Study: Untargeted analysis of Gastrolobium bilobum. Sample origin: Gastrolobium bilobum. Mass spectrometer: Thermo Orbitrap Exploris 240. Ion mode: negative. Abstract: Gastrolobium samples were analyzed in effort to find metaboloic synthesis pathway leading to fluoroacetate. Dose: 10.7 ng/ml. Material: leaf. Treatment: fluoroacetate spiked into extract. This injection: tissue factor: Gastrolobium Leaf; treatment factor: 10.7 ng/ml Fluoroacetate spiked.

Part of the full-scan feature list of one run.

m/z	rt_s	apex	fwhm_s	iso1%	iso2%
188.904	27	8.2e4	3	-	-
261.875	27	6.7e4	5	-	-
480.079	27	6.4e4	2	-	-
226.870	27	6.1e4	1	-	-
252.916	27	5.9e4	3	-	-
387.844	27	5.8e4	3	-	-
231.943	27	5.3e5	6	-	-
263.016	27	2.3e5	7	-	-
191.020	27	9.5e4	4	-	-
266.912	27	8.5e4	6	-	-
352.992	27	8.1e4	6	-	-
236.953	27	5.8e4	1	-	-
304.087	28	5.6e5	6	-	-
247.917	28	2.8e5	6	-	-
334.884	28	1.2e5	3	-	-
290.070	28	1.2e5	5	-	-
333.899	28	8.8e4	2	-	-
79.018	28	5.4e4	2	-	-
120.032	28	2.0e5	3	-	-
316.921	28	1.3e5	6	-	-
379.161	28	1.0e5	2	-	-
232.859	28	9.4e4	6	-	-
148.970	28	7.9e4	4	-	-
283.989	28	6.5e4	4	-	-
188.933	28	5.7e4	1	-	-
348.869	28	7.2e4	1	-	-
216.884	28	6.9e4	7	-	-
219.015	28	6.2e4	1	-	-
135.895	28	6.0e4	1	-	-
396.151	28	5.7e5	2	19	-
223.872	28	4.4e5	6	-	-
311.857	28	2.6e5	5	-	-
319.889	28	1.1e5	6	-	-
273.095	28	1.7e5	1	-	-
60.475	28	6.6e4	3	-	-
284.838	28	1.6e5	7	-	-
326.109	28	1.2e5	2	-	-
233.879	28	1.0e5	4	-	-
161.885	28	8.9e4	4	-	-
199.850	28	5.4e4	2	-	-
294.047	29	1.8e5	2	-	-
209.949	29	1.0e5	1	-	-
368.858	29	7.3e4	4	-	-
310.860	29	6.8e4	5	-	-
250.057	29	6.2e4	2	-	-
316.910	29	1.0e5	9	-	-
187.061	29	6.8e4	2	-	-
93.008	29	4.4e5	52	-	-
190.843	29	7.7e4	11	-	-
425.135	29	6.0e4	1	-	-
63.993	29	2.3e5	6	-	-
214.887	29	7.0e4	1	-	-
220.927	29	5.1e4	1	-	-
242.907	29	6.8e4	4	-	-
116.929	29	1.8e5	26	-	-
225.870	29	1.3e5	5	-	-
62.985	29	1.3e5	5	-	-
435.188	29	1.2e5	2	-	-
103.920	29	9.3e4	2	-	-
195.086	29	7.8e4	1	-	-
102.949	29	5.6e4	1	-	-
191.056	29	4.7e4	2	-	-
226.909	29	2.3e5	6	-	-
392.156	30	2.1e5	1	-	-
278.068	30	1.8e5	2	-	-
184.032	30	7.6e4	6	-	-
237.036	30	7.0e4	4	-	-
258.902	30	5.3e4	1	-	-
173.046	30	1.5e5	1	-	-
402.838	30	9.6e4	5	-	-
375.166	30	8.9e4	2	-	-
299.892	30	6.3e4	2	-	-
249.922	30	1.9e5	6	-	-
136.892	30	1.4e5	6	-	-
287.089	30	6.2e4	1	-	-
283.989	30	5.4e4	2	-	-
564.089	30	5.3e4	1	-	-
228.905	30	1.2e5	5	-	-
194.094	30	1.1e5	2	-	-
204.086	30	8.3e4	7	-	-
241.920	30	6.9e4	1	-	-
319.078	30	6.6e4	2	-	-
50.022	30	1.8e5	2	-	-
304.078	30	1.7e5	2	-	-
227.055	30	1.1e5	6	-	-
204.932	30	1.1e5	6	-	-
250.899	30	4.8e4	1	-	-
480.245	30	1.2e5	3	-	-
163.897	30	1.2e5	3	-	-
226.870	30	5.5e4	2	-	-
294.897	30	5.3e4	1	-	-
394.172	30	1.3e5	2	-	-
306.058	30	1.1e5	3	-	-
119.908	30	7.5e4	3	-	-
170.884	30	5.6e4	2	-	-
134.895	31	3.4e5	6	-	-
420.151	31	2.3e5	3	36	-
103.921	31	1.0e5	2	-	-
346.078	31	6.8e4	1	-	-
383.847	31	6.8e4	4	-	-
